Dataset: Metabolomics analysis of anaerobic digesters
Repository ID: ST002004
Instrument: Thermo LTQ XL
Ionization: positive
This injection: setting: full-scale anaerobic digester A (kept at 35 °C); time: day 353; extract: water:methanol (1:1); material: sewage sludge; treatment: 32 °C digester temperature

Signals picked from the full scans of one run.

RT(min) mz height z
13.37 458.349 1.0e4 -
13.39 123.091 3.9e5 -
13.40 178.125 4.8e4 -
13.42 136.940 3.8e5 -
13.42 326.068 4.2e4 -
13.42 101.071 3.7e4 -
13.42 79.990 2.7e4 -
13.42 268.098 2.2e4 -
13.42 217.104 1.2e4 -
13.42 240.015 1.1e4 -
13.42 294.979 9.8e3 -
13.42 286.129 9.5e3 -
13.42 98.975 8.5e3 -
13.43 81.988 8.3e4 -
13.43 419.277 3.0e4 -
13.43 311.096 1.8e4 -
13.43 345.170 1.3e4 -
13.43 250.941 1.1e4 -
13.43 194.592 9.3e3 -
13.43 595.381 8.9e3 -
13.45 112.895 2.9e4 -
13.45 269.965 1.2e4 -
13.45 524.306 1.1e4 -
13.45 402.047 1.1e4 -
13.45 375.016 1.1e4 -
13.45 261.131 1.0e4 -
13.45 158.912 8.9e3 -
13.45 163.132 7.7e3 -
13.46 286.122 2.2e4 -
13.46 400.029 9.4e3 -
13.46 193.142 9.4e3 -
13.46 220.021 8.2e3 -
13.46 153.090 7.7e3 -
13.48 391.284 1.3e4 -
13.49 117.113 1.6e4 -
13.49 286.102 9.5e3 -
13.51 77.071 2.1e4 -
13.51 420.280 1.1e4 -
13.51 234.917 1.1e4 -
13.51 305.157 9.7e3 -
